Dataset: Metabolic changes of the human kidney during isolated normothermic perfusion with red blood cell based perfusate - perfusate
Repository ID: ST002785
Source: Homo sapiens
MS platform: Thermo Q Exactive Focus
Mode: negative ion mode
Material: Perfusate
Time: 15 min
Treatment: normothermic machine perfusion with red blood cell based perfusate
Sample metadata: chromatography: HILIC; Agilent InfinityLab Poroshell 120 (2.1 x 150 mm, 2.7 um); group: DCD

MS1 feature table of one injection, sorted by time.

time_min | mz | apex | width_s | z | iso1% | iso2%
3.68 | 380.014 | 1.7e5 | 48 | - | - | -
3.68 | 210.842 | 7.3e4 | 34 | - | - | -
3.69 | 151.028 | 5.2e4 | 18 | - | - | -
3.70 | 208.845 | 5.4e4 | 38 | - | - | -
3.70 | 167.837 | 4.6e4 | 8 | - | - | -
3.70 | 112.084 | 3.7e4 | 2 | - | - | -
3.72 | 382.011 | 1.2e5 | 50 | - | - | -
3.72 | 216.025 | 4.6e4 | 52 | - | - | -
3.72 | 112.020 | 4.0e4 | 8 | - | - | -
3.72 | 261.087 | 2.9e5 | 27 | - | - | -
3.72 | 117.056 | 1.6e5 | 53 | - | - | -
3.73 | 183.097 | 5.5e4 | 129 | - | - | -
3.75 | 230.801 | 3.1e4 | 22 | - | - | -
3.76 | 171.066 | 3.0e4 | 40 | - | - | -
3.78 | 263.084 | 1.0e5 | 29 | - | - | -
3.78 | 228.993 | 6.6e4 | 79 | - | - | -
3.78 | 212.839 | 3.7e4 | 33 | - | - | -
3.81 | 214.028 | 1.3e5 | 55 | - | - | -
3.81 | 138.890 | 9.4e4 | 45 | - | - | -
3.81 | 189.113 | 4.7e4 | 29 | - | - | -
3.82 | 192.034 | 6.2e4 | 37 | - | - | -
3.83 | 126.031 | 5.7e4 | 34 | - | - | -
3.83 | 112.021 | 3.0e4 | 2 | - | - | -
3.84 | 134.936 | 4.6e4 | 7 | - | - | -
3.84 | 157.027 | 3.3e4 | 34 | - | - | -
3.86 | 154.881 | 6.8e4 | 46 | - | - | -
3.87 | 299.061 | 4.4e4 | 25 | - | - | -
3.87 | 360.059 | 3.4e4 | 29 | - | - | -
3.87 | 235.864 | 3.2e4 | 39 | - | - | -
3.87 | 214.022 | 5.9e4 | 53 | - | - | -
3.89 | 259.820 | 3.0e4 | 20 | - | - | -
3.89 | 261.822 | 3.8e4 | 21 | - | - | -
3.93 | 112.083 | 5.2e4 | 2 | - | - | -
3.93 | 134.936 | 4.3e4 | 2 | - | - | -
3.93 | 119.986 | 4.4e4 | 43 | - | - | -
3.94 | 172.073 | 1.3e5 | 31 | - | - | -
3.94 | 153.868 | 5.8e4 | 47 | - | - | -
3.95 | 177.905 | 8.1e4 | 54 | - | - | -
3.95 | 112.020 | 6.2e4 | 2 | - | - | -
3.95 | 134.853 | 4.9e4 | 2 | - | - | -
3.95 | 113.049 | 1.9e5 | 32 | - | - | -
3.95 | 157.036 | 4.9e4 | 27 | - | - | -
3.96 | 114.056 | 5.5e4 | 32 | - | - | -
3.96 | 125.024 | 3.2e4 | 50 | - | - | -
3.98 | 134.937 | 3.9e4 | 4 | - | - | -
3.99 | 148.970 | 3.7e4 | 86 | - | - | -
3.99 | 155.865 | 4.5e4 | 47 | - | - | -
4.01 | 151.040 | 4.0e4 | 79 | - | - | -
4.01 | 134.853 | 3.9e4 | 9 | - | - | -
4.03 | 121.944 | 1.9e5 | 61 | - | - | -
4.04 | 158.057 | 3.5e4 | 27 | - | - | -
4.05 | 211.977 | 1.4e5 | 32 | - | - | -
4.05 | 110.036 | 4.6e4 | 32 | - | - | -
4.05 | 144.030 | 3.6e4 | 35 | - | - | -
4.06 | 105.019 | 3.9e4 | 7 | - | - | -
4.07 | 179.902 | 5.4e4 | 48 | - | - | -
4.09 | 181.072 | 7.6e4 | 40 | - | - | -
4.09 | 112.083 | 5.0e4 | 10 | - | - | -
4.10 | 237.861 | 3.1e4 | 45 | - | - | -
4.10 | 133.051 | 1.6e5 | 119 | - | - | -
4.13 | 124.984 | 4.0e4 | 46 | - | - | -
4.14 | 199.038 | 2.2e5 | 83 | - | - | -
4.14 | 407.033 | 6.0e4 | 89 | - | - | -
4.14 | 174.887 | 5.8e4 | 49 | - | - | -
4.14 | 105.019 | 3.9e4 | 3 | - | - | -
4.14 | 193.854 | 3.8e4 | 134 | - | - | -
4.14 | 112.020 | 3.2e4 | 6 | - | - | -
4.19 | 105.019 | 3.8e4 | 3 | - | - | -
4.22 | 201.035 | 7.9e4 | 65 | - | - | -
4.23 | 134.061 | 4.2e4 | 35 | - | - | -
4.24 | 105.019 | 3.8e4 | 4 | - | - | -
4.24 | 304.078 | 3.7e4 | 94 | - | - | -
4.25 | 432.151 | 7.6e4 | 18 | - | - | -
4.25 | 204.924 | 3.8e4 | 80 | - | - | -
4.26 | 331.919 | 3.0e4 | 13 | - | - | -
4.30 | 330.919 | 9.2e4 | 36 | - | - | -
4.30 | 105.019 | 3.3e4 | 2 | - | - | -
4.34 | 241.046 | 6.5e4 | 26 | - | - | -
4.41 | 136.898 | 3.4e4 | 4 | - | - | -
4.41 | 316.890 | 5.1e4 | 68 | - | - | -
4.41 | 105.019 | 3.4e4 | 4 | - | - | -
4.48 | 94.981 | 2.8e5 | 64 | - | - | -
4.48 | 127.001 | 1.4e5 | 29 | - | - | -
4.49 | 140.986 | 6.5e4 | 70 | - | - | -
4.50 | 105.019 | 4.4e4 | 12 | - | - | -
4.56 | 210.088 | 1.4e5 | 270 | - | - | -
4.61 | 146.028 | 1.9e5 | 39 | - | - | -
4.63 | 176.984 | 4.0e4 | 49 | - | - | -
4.66 | 86.000 | 1.1e5 | 290 | - | - | -
4.67 | 137.072 | 5.1e4 | 111 | - | - | -
4.70 | 99.006 | 4.8e4 | 54 | - | - | -
4.71 | 89.047 | 3.6e4 | 6 | - | - | -
4.72 | 163.061 | 5.3e4 | 41 | - | - | -
4.72 | 223.020 | 3.2e4 | 58 | - | - | -
4.74 | 123.056 | 2.3e5 | 285 | - | - | -
4.74 | 127.001 | 1.5e5 | 40 | - | - | -
4.75 | 223.082 | 2.4e5 | 44 | - | - | -
4.75 | 89.047 | 4.1e4 | 2 | - | - | -
4.75 | 226.057 | 6.4e4 | 43 | - | - | -
4.75 | 89.002 | 4.4e4 | 4 | - | - | -
4.81 | 243.062 | 6.2e4 | 51 | - | - | -
4.83 | 105.019 | 3.8e4 | 5 | - | - | -
4.84 | 89.001 | 5.8e4 | 10 | - | - | -
4.84 | 332.084 | 5.2e4 | 63 | - | - | -
4.84 | 357.937 | 3.2e4 | 72 | - | - | -
4.87 | 214.047 | 4.6e4 | 71 | - | - | -
4.87 | 105.019 | 3.5e4 | 2 | - | - | -
4.88 | 172.958 | 5.0e4 | 58 | - | - | -
4.90 | 254.015 | 5.9e4 | 63 | - | - | -
4.92 | 325.032 | 4.2e4 | 41 | - | - | -
4.92 | 134.080 | 3.8e4 | 124 | - | - | -
4.93 | 248.080 | 4.0e4 | 5 | - | - | -
4.95 | 330.069 | 1.3e5 | 43 | 1 | 16 | -
4.95 | 105.019 | 3.7e4 | 7 | - | - | -
5.00 | 89.046 | 8.4e4 | 3 | - | - | -
5.04 | 197.046 | 3.4e4 | 28 | - | - | -
5.07 | 115.040 | 1.0e5 | 66 | - | - | -
5.07 | 357.105 | 4.6e4 | 25 | - | - | -
5.09 | 89.047 | 1.2e5 | 7 | - | - | -
5.10 | 89.002 | 1.1e5 | 7 | - | - | -
5.10 | 89.046 | 1.1e5 | 3 | - | - | -
5.12 | 129.019 | 3.8e4 | 74 | - | - | -
5.14 | 89.046 | 9.3e4 | 1 | - | - | -
5.15 | 89.002 | 1.6e5 | 4 | - | - | -
5.15 | 215.138 | 5.7e4 | 46 | - | - | -
5.15 | 89.042 | 4.1e4 | 3 | - | - | -
5.16 | 147.066 | 1.2e5 | 78 | - | - | -
5.16 | 118.927 | 4.0e4 | 16 | - | - | -
5.17 | 89.047 | 1.7e5 | 2 | - | - | -
5.19 | 146.025 | 5.9e4 | 108 | - | - | -
5.19 | 333.131 | 3.9e4 | 90 | - | - | -
5.20 | 195.906 | 1.4e5 | 198 | - | - | -
5.22 | 147.005 | 4.1e4 | 87 | - | - | -
5.23 | 89.048 | 1.6e5 | 2 | - | - | -
5.25 | 192.911 | 4.9e4 | 80 | - | - | -
5.26 | 89.001 | 1.8e5 | 4 | - | - | -
5.26 | 89.042 | 3.5e4 | 3 | - | - | -
5.26 | 319.152 | 4.8e4 | 185 | - | - | -
5.28 | 89.047 | 2.4e5 | 4 | - | - | -
5.28 | 220.873 | 4.4e4 | 37 | - | - | -
5.28 | 180.078 | 6.1e4 | 234 | - | - | -
5.29 | 283.082 | 1.2e5 | 29 | - | - | -
5.29 | 183.934 | 7.2e4 | 155 | - | - | -
5.30 | 235.120 | 6.2e4 | 209 | - | - | -
5.30 | 163.008 | 4.6e4 | 219 | - | - | -
5.30 | 161.108 | 1.2e5 | 272 | - | - | -
5.30 | 189.040 | 7.7e4 | 47 | - | - | -
5.30 | 269.249 | 6.7e4 | 276 | - | - | -
5.32 | 172.088 | 1.3e5 | 374 | - | - | -
5.32 | 89.042 | 4.7e4 | 5 | - | - | -
5.32 | 126.998 | 4.0e4 | 40 | - | - | -
5.33 | 215.074 | 3.2e4 | 21 | - | - | -
5.33 | 118.927 | 4.1e4 | 4 | - | - | -
5.34 | 199.072 | 3.1e4 | 2 | - | - | -
5.36 | 129.017 | 1.0e5 | 122 | - | - | -
5.36 | 164.839 | 3.2e4 | 40 | - | - | -
5.36 | 89.001 | 1.3e5 | 3 | - | - | -
5.36 | 159.919 | 3.1e4 | 17 | - | - | -
5.37 | 84.009 | 2.5e5 | 114 | - | - | -
5.37 | 89.046 | 1.6e5 | 4 | - | - | -
5.37 | 89.007 | 5.7e4 | 7 | - | - | -
5.37 | 258.997 | 5.2e4 | 38 | - | - | -
5.37 | 192.078 | 4.9e4 | 252 | - | - | -
5.37 | 89.047 | 2.8e5 | 5 | - | - | -
5.38 | 89.043 | 5.8e4 | 6 | - | - | -
5.38 | 194.994 | 3.6e4 | 29 | - | - | -
5.38 | 290.983 | 3.1e4 | 23 | - | - | -
5.39 | 149.108 | 2.5e5 | 335 | - | - | -
5.39 | 202.041 | 1.3e5 | 38 | - | - | -
5.39 | 251.115 | 7.9e4 | 39 | - | - | -
5.39 | 187.002 | 5.7e4 | 48 | - | - | -
5.39 | 150.075 | 4.6e4 | 6 | - | - | -
5.39 | 125.900 | 3.0e4 | 6 | - | - | -
5.39 | 216.880 | 1.9e5 | 145 | - | - | -
5.39 | 189.861 | 1.1e5 | 172 | - | - | -
5.40 | 186.975 | 4.5e4 | 25 | - | - | -
5.41 | 253.119 | 8.1e4 | 40 | - | - | -
5.41 | 146.025 | 6.3e4 | 164 | - | - | -
5.41 | 162.957 | 4.0e4 | 36 | - | - | -
5.42 | 214.946 | 1.1e5 | 33 | - | - | -
5.42 | 160.954 | 9.3e4 | 273 | - | - | -
5.42 | 270.975 | 7.2e4 | 33 | - | - | -
5.42 | 172.031 | 7.1e4 | 54 | - | - | -
5.42 | 145.051 | 5.4e4 | 78 | - | - | -
5.42 | 289.986 | 4.3e4 | 10 | - | - | -
5.42 | 199.998 | 4.3e4 | 26 | - | - | -
5.43 | 148.980 | 1.6e5 | 64 | - | - | -
5.43 | 217.012 | 1.3e5 | 36 | - | - | -
5.43 | 313.051 | 9.1e4 | 35 | - | - | -
5.43 | 151.061 | 8.2e4 | 66 | - | - | -
5.43 | 377.113 | 7.2e4 | 40 | - | - | -
5.43 | 174.041 | 6.5e4 | 16 | - | - | -
5.43 | 204.048 | 5.5e4 | 28 | - | - | -
5.43 | 191.858 | 8.7e4 | 113 | - | - | -
5.43 | 132.923 | 3.4e4 | 24 | - | - | -
5.44 | 207.048 | 3.6e4 | 29 | - | - | -
5.44 | 118.927 | 3.1e4 | 2 | - | - | -
5.45 | 145.077 | 1.4e5 | 279 | - | - | -
5.45 | 212.008 | 4.0e4 | 32 | - | - | -
5.45 | 255.994 | 3.1e4 | 24 | - | - | -
5.46 | 189.046 | 2.3e5 | 36 | - | - | -
5.46 | 135.027 | 1.6e5 | 41 | - | - | -
5.46 | 115.921 | 1.6e5 | 53 | - | - | -
5.46 | 162.914 | 4.8e4 | 87 | - | - | -
5.46 | 221.012 | 2.2e5 | 34 | 1 | 7 | -
5.46 | 169.834 | 1.8e5 | 141 | - | - | -
5.46 | 125.001 | 1.2e5 | 45 | - | - | -
5.46 | 243.968 | 1.0e5 | 47 | - | - | -
5.46 | 182.066 | 8.6e4 | 32 | - | - | -
5.46 | 114.024 | 6.0e4 | 46 | - | - | -
5.46 | 239.104 | 6.0e4 | 47 | - | - | -
5.46 | 211.008 | 3.0e4 | 6 | - | - | -
5.46 | 249.078 | 3.0e4 | 43 | - | - | -
5.47 | 167.837 | 1.5e5 | 23 | - | - | -
5.49 | 174.040 | 5.9e4 | 13 | - | - | -
5.49 | 205.052 | 4.1e4 | 20 | - | - | -
5.49 | 224.104 | 3.6e4 | 42 | - | - | -
5.50 | 134.031 | 4.9e4 | 37 | - | - | -
5.50 | 925.706 | 4.6e4 | 32 | - | - | -
5.50 | 189.055 | 1.2e5 | 34 | - | - | -
5.50 | 180.012 | 3.2e4 | 53 | - | - | -
5.51 | 276.135 | 6.0e4 | 18 | - | - | -
5.52 | 192.998 | 4.6e4 | 21 | - | - | -
5.52 | 187.111 | 4.2e4 | 20 | - | - | -
5.52 | 189.950 | 3.7e4 | 24 | - | - | -
5.53 | 174.002 | 2.7e5 | 70 | - | - | -
5.53 | 286.016 | 3.5e4 | 11 | - | - | -
5.53 | 373.963 | 3.5e4 | 23 | - | - | -
5.54 | 170.082 | 2.5e5 | 46 | 1 | 11 | -
5.54 | 287.990 | 7.4e4 | 35 | - | - | -
5.54 | 201.906 | 6.5e4 | 159 | - | - | -
5.54 | 118.927 | 3.9e4 | 5 | - | - | -
5.54 | 275.026 | 3.8e4 | 5 | - | - | -
5.54 | 89.048 | 2.4e5 | 1 | - | - | -
5.54 | 91.031 | 1.1e5 | 40 | - | - | -
5.54 | 218.876 | 1.0e5 | 147 | - | - | -
5.55 | 167.837 | 1.6e5 | 7 | - | - | -
5.57 | 186.972 | 4.5e4 | 29 | - | - | -
5.57 | 378.106 | 4.0e4 | 40 | - | - | -
5.57 | 141.924 | 3.9e4 | 42 | - | - | -
5.58 | 180.059 | 2.4e5 | 36 | - | - | -
5.58 | 346.944 | 3.3e4 | 31 | - | - | -
5.59 | 488.124 | 3.3e4 | 21 | - | - | -
5.59 | 135.031 | 7.3e4 | 69 | - | - | -
5.59 | 144.960 | 3.3e4 | 15 | - | - | -
5.60 | 213.004 | 1.1e5 | 59 | - | - | -
5.61 | 213.186 | 3.4e4 | 87 | - | - | -
5.62 | 270.091 | 6.9e4 | 54 | - | - | -
5.63 | 89.001 | 2.8e5 | 1 | - | - | -
5.63 | 191.858 | 7.4e4 | 103 | - | - | -
5.63 | 118.005 | 4.9e4 | 373 | - | - | -
5.64 | 89.043 | 6.6e4 | 3 | - | - | -
5.64 | 297.080 | 5.1e4 | 55 | - | - | -
5.64 | 204.965 | 3.0e4 | 30 | - | - | -
5.65 | 171.831 | 9.7e4 | 103 | - | - | -
5.65 | 194.093 | 6.1e4 | 266 | - | - | -
5.66 | 118.927 | 3.7e4 | 3 | - | - | -
5.67 | 89.001 | 2.9e5 | 5 | - | - | -
5.67 | 181.060 | 4.7e4 | 29 | - | - | -
5.67 | 186.975 | 4.5e4 | 14 | - | - | -
5.68 | 89.003 | 2.3e5 | 2 | - | - | -
5.69 | 148.096 | 1.2e5 | 276 | - | - | -
5.69 | 216.854 | 1.1e5 | 126 | - | - | -
5.69 | 191.108 | 4.4e4 | 198 | - | - | -
5.69 | 118.926 | 3.2e4 | 3 | - | - | -
5.69 | 89.046 | 2.2e5 | 2 | - | - | -
5.69 | 162.982 | 6.2e4 | 234 | - | - | -
5.70 | 158.046 | 3.4e4 | 6 | - | - | -
5.71 | 188.921 | 3.3e4 | 21 | - | - | -
5.71 | 174.041 | 5.4e4 | 22 | - | - | -
5.72 | 140.009 | 3.4e4 | 147 | - | - | -
5.72 | 89.047 | 2.8e5 | 4 | - | - | -
5.72 | 185.154 | 3.5e4 | 12 | - | - | -
5.73 | 150.002 | 3.3e4 | 110 | - | - | -
5.74 | 139.016 | 3.6e4 | 8 | - | - | -
5.74 | 156.057 | 3.0e4 | 74 | - | - | -
5.74 | 207.139 | 3.1e4 | 9 | - | - | -
5.76 | 173.829 | 3.1e4 | 58 | - | - | -
5.76 | 125.900 | 3.0e4 | 8 | - | - | -
5.76 | 89.047 | 2.4e5 | 2 | - | - | -
5.76 | 133.031 | 9.5e4 | 93 | - | - | -
5.76 | 89.007 | 4.4e4 | 8 | - | - | -
5.76 | 209.129 | 3.5e4 | 83 | - | - | -
5.76 | 150.112 | 3.1e4 | 36 | - | - | -
5.78 | 373.061 | 4.9e4 | 23 | - | - | -
5.78 | 105.019 | 4.7e4 | 66 | - | - | -
5.78 | 278.077 | 4.7e4 | 58 | - | - | -
5.78 | 89.006 | 4.3e4 | 3 | - | - | -
5.79 | 276.077 | 1.2e5 | 63 | - | - | -
5.79 | 196.903 | 4.0e4 | 14 | - | - | -
5.79 | 89.047 | 1.9e5 | 2 | - | - | -
5.80 | 89.002 | 2.2e5 | 1 | - | - | -
5.81 | 89.043 | 3.6e4 | 5 | - | - | -
5.81 | 241.031 | 4.0e4 | 47 | - | - | -
5.81 | 125.900 | 3.1e4 | 3 | - | - | -
5.83 | 89.047 | 2.2e5 | 2 | - | - | -
5.85 | 164.091 | 5.8e4 | 244 | - | - | -
5.85 | 186.975 | 3.3e4 | 15 | - | - | -
5.88 | 186.923 | 4.9e4 | 48 | - | - | -
5.91 | 312.074 | 8.8e4 | 27 | - | - | -
5.91 | 161.072 | 5.1e4 | 242 | - | - | -
5.91 | 228.205 | 3.6e4 | 27 | - | - | -
5.92 | 89.047 | 2.0e5 | 5 | - | - | -
5.92 | 375.070 | 4.9e4 | 28 | - | - | -
5.94 | 89.047 | 1.7e5 | 1 | - | - | -
5.95 | 410.996 | 5.1e4 | 27 | - | - | -
5.95 | 182.028 | 2.2e5 | 36 | - | - | -
5.95 | 347.047 | 4.1e4 | 27 | - | - | -
5.97 | 89.048 | 1.3e5 | 2 | - | - | -
5.98 | 89.002 | 1.6e5 | 3 | - | - | -
6.01 | 89.047 | 1.5e5 | 4 | - | - | -
6.06 | 89.001 | 1.3e5 | 7 | - | - | -
6.07 | 157.012 | 9.6e4 | 120 | - | - | -
6.10 | 131.061 | 5.0e4 | 231 | - | - | -
6.10 | 248.080 | 3.0e4 | 25 | - | - | -
6.11 | 346.025 | 4.7e4 | 35 | - | - | -
6.12 | 173.006 | 3.2e4 | 49 | - | - | -
6.17 | 132.012 | 6.1e4 | 41 | - | - | -
6.18 | 89.047 | 1.3e5 | 6 | - | - | -
6.19 | 221.104 | 2.0e5 | 296 | - | - | -
6.19 | 105.019 | 4.4e4 | 4 | - | - | -
6.23 | 105.019 | 3.5e4 | 1 | - | - | -
6.26 | 105.019 | 4.3e4 | 4 | - | - | -
6.27 | 157.872 | 3.2e4 | 72 | - | - | -
6.29 | 89.002 | 1.1e5 | 2 | - | - | -
6.30 | 155.874 | 5.6e4 | 111 | - | - | -
6.32 | 89.047 | 9.3e4 | 1 | - | - | -
6.32 | 105.019 | 4.6e4 | 8 | - | - | -
6.34 | 89.046 | 9.1e4 | 6 | - | - | -
6.40 | 171.947 | 4.2e4 | 55 | - | - | -
6.41 | 285.271 | 3.7e4 | 82 | - | - | -
6.44 | 89.002 | 9.2e4 | 5 | - | - | -
6.45 | 96.986 | 8.6e4 | 338 | - | - | -
6.46 | 299.080 | 5.1e4 | 38 | - | - | -
6.49 | 327.103 | 5.1e4 | 27 | - | - | -
6.50 | 363.029 | 4.8e4 | 26 | - | - | -
6.50 | 105.019 | 4.3e4 | 7 | - | - | -
6.52 | 89.047 | 8.0e4 | 3 | - | - | -
6.56 | 264.107 | 1.7e5 | 36 | - | - | -
6.56 | 348.081 | 3.4e4 | 30 | - | - | -
6.57 | 89.047 | 7.4e4 | 3 | - | - | -
6.57 | 145.062 | 3.7e4 | 35 | - | - | -
6.57 | 89.002 | 7.9e4 | 12 | - | - | -
6.60 | 349.074 | 1.8e5 | 221 | - | - | -
6.60 | 105.019 | 4.9e4 | 3 | - | - | -
6.60 | 200.061 | 4.1e4 | 34 | - | - | -
6.61 | 201.057 | 1.4e5 | 40 | 1 | 14 | -
6.62 | 104.043 | 5.6e4 | 35 | - | - | -
6.63 | 105.019 | 4.3e4 | 2 | - | - | -
6.69 | 89.047 | 6.4e4 | 5 | - | - | -
6.73 | 105.019 | 4.1e4 | 2 | - | - | -
6.74 | 101.981 | 3.2e4 | 100 | - | - | -
6.77 | 176.984 | 4.5e4 | 73 | - | - | -
6.77 | 89.047 | 5.5e4 | 5 | - | - | -
6.77 | 125.900 | 3.1e4 | 6 | - | - | -
6.80 | 283.078 | 4.3e4 | 50 | - | - | -
6.85 | 245.895 | 2.0e5 | 130 | - | - | -
6.85 | 247.892 | 3.4e4 | 41 | - | - | -
6.87 | 89.047 | 4.5e4 | 2 | - | - | -
6.87 | 301.238 | 3.1e4 | 114 | - | - | -
6.89 | 192.856 | 5.9e4 | 97 | - | - | -
7.01 | 89.047 | 3.9e4 | 8 | - | - | -
7.03 | 140.986 | 8.0e4 | 101 | - | - | -
7.03 | 89.002 | 4.4e4 | 11 | - | - | -
7.03 | 207.089 | 3.0e4 | 104 | - | - | -
7.08 | 89.002 | 3.5e4 | 3 | - | - | -
7.11 | 190.859 | 8.0e4 | 171 | - | - | -
7.13 | 244.897 | 3.0e4 | 73 | - | - | -
7.14 | 217.878 | 4.3e4 | 92 | - | - | -
7.14 | 89.047 | 3.8e4 | 5 | - | - | -
7.19 | 554.346 | 6.7e4 | 26 | - | - | -
7.24 | 125.900 | 3.4e4 | 8 | - | - | -
7.25 | 89.002 | 3.4e4 | 6 | - | - | -
7.28 | 125.900 | 3.0e4 | 8 | - | - | -
7.30 | 89.047 | 3.5e4 | 11 | - | - | -
7.30 | 74.033 | 3.6e4 | 178 | - | - | -
7.31 | 283.094 | 8.4e4 | 44 | - | - | -
7.31 | 373.061 | 4.3e4 | 53 | - | - | -
7.35 | 119.000 | 3.0e4 | 17 | - | - | -
7.38 | 195.049 | 5.5e4 | 21 | - | - | -
7.40 | 275.108 | 8.7e4 | 88 | - | - | -
7.40 | 143.991 | 5.3e4 | 71 | - | - | -
7.40 | 135.045 | 4.5e4 | 168 | - | - | -
7.41 | 214.047 | 5.0e4 | 120 | - | - | -
7.44 | 286.025 | 4.6e4 | 46 | - | - | -
7.51 | 194.856 | 3.0e4 | 47 | - | - | -
7.54 | 125.900 | 3.2e4 | 3 | - | - | -
7.55 | 127.001 | 2.5e5 | 84 | - | - | -
7.55 | 244.056 | 4.4e4 | 29 | - | - | -
7.56 | 119.000 | 3.1e4 | 12 | - | - | -
7.56 | 125.900 | 3.1e4 | 3 | - | - | -
7.57 | 105.989 | 3.4e4 | 62 | - | - | -
7.57 | 153.017 | 5.9e4 | 47 | - | - | -
7.59 | 218.033 | 9.2e4 | 42 | - | - | -
7.59 | 283.030 | 8.8e4 | 48 | - | - | -
7.59 | 279.982 | 5.3e4 | 46 | - | - | -
7.60 | 285.001 | 1.6e5 | 47 | 1 | 14 | -
7.61 | 332.084 | 9.8e4 | 70 | - | - | -
7.61 | 276.987 | 3.0e4 | 44 | - | - | -
7.63 | 368.109 | 3.9e4 | 24 | - | - | -
